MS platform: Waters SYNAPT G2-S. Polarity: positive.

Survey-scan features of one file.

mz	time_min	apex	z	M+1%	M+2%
1129.287	20.27	1.1e3	-	-	-
1095.298	20.28	1.5e3	-	-	-
1128.288	20.33	1.3e3	1	73	-
949.263	20.36	2.6e3	-	-	-
515.526	20.38	1.6e3	-	-	-
1098.293	20.54	1.2e3	-	-	-
875.246	20.55	2.2e3	1	58	30
1055.271	20.55	1.7e3	1	102	67
1023.280	20.55	2.2e3	-	-	-
537.157	20.55	1.3e3	-	-	-
1170.322	20.55	1.2e3	-	-	-
1130.287	20.58	1.4e3	-	-	-
759.204	20.59	5.1e3	-	-	-
834.219	20.59	2.6e3	1	51	-
909.244	20.59	1.1e3	-	-	-
515.526	20.76	1.1e3	-	-	-
1095.297	20.78	1.8e3	-	-	-
799.227	20.78	1.6e3	-	-	-
1055.271	20.79	1.8e3	-	-	-
909.237	20.83	1.3e3	1	51	-
800.229	20.84	1.2e3	-	-	-
688.184	20.93	9.3e2	-	-	-
801.227	20.95	9.7e2	-	-	-
981.255	20.96	2.2e3	-	-	-
1129.289	20.96	1.4e3	-	-	-
149.024	20.96	1.0e3	-	-	-
1024.278	21.00	1.2e3	-	-	-
876.243	21.00	1.2e3	-	-	-
982.241	21.02	9.7e2	-	-	-
1171.313	21.05	1.1e3	-	-	-
1022.281	21.06	2.2e3	-	-	-
538.151	21.06	1.3e3	-	-	-
1129.288	21.17	1.3e3	-	-	-
1131.288	21.18	1.2e3	-	-	-
799.224	21.18	1.1e3	-	-	-
1054.279	21.19	1.5e3	-	-	-
1128.288	21.23	1.2e3	-	-	-
948.280	21.30	9.6e2	-	-	-
950.267	21.30	9.3e2	-	-	-
951.260	21.36	9.2e2	-	-	-
1098.298	21.39	9.3e2	-	-	-
875.245	21.44	2.2e3	-	-	-
910.237	21.46	9.1e2	-	-	-
261.055	21.47	9.7e2	-	-	-
762.201	21.48	1.1e3	-	-	-
1097.297	21.53	1.7e3	-	-	-
1171.316	21.53	1.3e3	1	62	-
1128.291	21.54	1.2e3	-	-	-
951.269	21.54	9.2e2	-	-	-
1054.273	21.57	1.8e3	-	-	-
800.230	21.65	1.2e3	1	80	-
1056.273	21.73	1.9e3	-	-	-
908.237	21.74	2.4e3	1	56	-
538.147	21.74	1.1e3	1	44	-
614.168	21.77	9.9e2	-	-	-
1129.301	21.77	9.9e2	-	-	-
688.184	21.86	1.1e3	-	-	-
497.048	21.92	1.5e3	-	-	-
116.998	21.93	1.2e3	-	-	-
1128.290	21.93	1.5e3	1	77	-
1169.314	21.93	1.2e3	1	91	-
801.228	21.93	9.6e2	-	-	-
950.263	22.00	1.5e3	-	-	-
1055.281	22.00	1.3e3	-	-	-
1171.316	22.00	9.9e2	1	78	-
835.220	22.03	1.5e3	-	-	-
160.043	22.10	1.3e3	-	-	-
876.244	22.10	1.2e3	-	-	-
499.045	22.15	1.7e3	-	-	-
951.260	22.17	1.0e3	1	36	-
1057.270	22.27	1.1e3	-	-	-
1095.298	22.33	1.6e3	-	-	-
1021.281	22.34	2.4e3	-	-	-
1096.298	22.34	1.9e3	-	-	-
982.243	22.34	1.1e3	-	-	-
873.246	22.35	3.4e3	-	-	-
800.229	22.35	1.1e3	-	-	-
1023.284	22.47	1.7e3	-	-	-
1131.289	22.48	9.4e2	1	59	-
1129.299	22.48	1.2e3	-	-	-
1169.317	22.50	1.2e3	-	-	-
1057.272	22.50	1.1e3	-	-	-
949.262	22.51	2.8e3	-	-	-
801.231	22.66	1.0e3	-	-	-
1129.289	22.68	1.4e3	-	-	-
874.247	22.68	3.0e3	-	-	-
1021.281	22.68	2.4e3	-	-	-
876.244	22.68	1.2e3	-	-	-
1024.279	22.71	1.6e3	-	-	-
1097.298	22.72	1.6e3	1	62	-
1171.313	22.94	1.4e3	-	-	-
835.219	22.95	1.5e3	-	-	-
1056.271	22.95	1.9e3	-	-	-
983.262	22.95	9.3e2	-	-	-
1130.296	23.02	9.8e2	-	-	-
948.274	23.07	1.6e3	-	-	-
688.187	23.11	1.4e3	-	-	-
951.260	23.11	9.6e2	-	-	-
1021.286	23.12	1.8e3	-	-	-
499.045	23.15	1.5e3	-	-	-
